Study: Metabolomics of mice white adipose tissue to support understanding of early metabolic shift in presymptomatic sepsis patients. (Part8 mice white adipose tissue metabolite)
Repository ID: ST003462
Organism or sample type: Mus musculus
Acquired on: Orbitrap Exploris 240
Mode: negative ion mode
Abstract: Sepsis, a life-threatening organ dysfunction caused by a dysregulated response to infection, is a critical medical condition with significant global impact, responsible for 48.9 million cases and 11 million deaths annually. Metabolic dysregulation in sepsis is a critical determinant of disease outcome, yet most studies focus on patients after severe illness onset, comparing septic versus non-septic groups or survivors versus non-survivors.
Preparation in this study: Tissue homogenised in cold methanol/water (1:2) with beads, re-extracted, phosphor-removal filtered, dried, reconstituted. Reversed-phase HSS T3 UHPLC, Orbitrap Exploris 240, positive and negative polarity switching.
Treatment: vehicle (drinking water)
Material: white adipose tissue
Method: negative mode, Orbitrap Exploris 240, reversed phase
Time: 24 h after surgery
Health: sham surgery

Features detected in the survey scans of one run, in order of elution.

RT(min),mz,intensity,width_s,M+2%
6.59,715.401,1.9e5,3,-
6.59,316.188,1.4e5,3,-
6.59,472.058,6.1e4,3,-
6.59,334.178,4.5e4,4,-
6.59,476.169,4.2e4,3,-
6.59,608.312,3.6e4,4,-
6.60,487.351,2.0e5,3,-
6.60,368.036,1.5e5,3,-
6.60,343.096,1.2e5,3,-
6.60,357.164,1.0e5,3,-
6.60,370.033,9.3e4,3,-
6.60,586.268,8.3e4,3,-
6.60,333.068,7.2e4,3,-
6.60,311.159,7.0e4,3,-
6.60,187.007,6.4e4,3,-
6.60,369.043,6.3e4,3,-
6.60,342.088,6.1e4,3,-
6.60,386.099,5.9e4,3,-
6.60,411.084,5.4e4,3,-
6.60,401.071,4.8e4,3,-
6.60,371.040,4.3e4,3,-
6.60,458.212,3.5e4,5,-
6.61,371.266,1.9e5,3,-
6.61,391.199,1.6e5,3,-
6.61,414.186,1.2e5,3,-
6.61,286.177,1.1e5,3,-
6.61,366.146,6.3e4,3,-
6.61,763.891,5.6e4,3,-
6.61,518.269,5.3e4,3,-
6.61,448.170,4.4e4,3,-
6.61,380.183,4.4e4,5,-
6.61,476.251,3.8e4,3,-
6.61,360.196,3.8e4,3,-
6.62,399.273,1.1e5,3,-
6.62,146.961,8.1e4,139,-
6.63,333.113,9.1e4,3,-
6.64,357.214,2.2e5,3,-
6.64,259.130,9.2e4,4,-
6.64,429.236,5.0e4,4,-
6.65,485.223,2.1e5,3,-
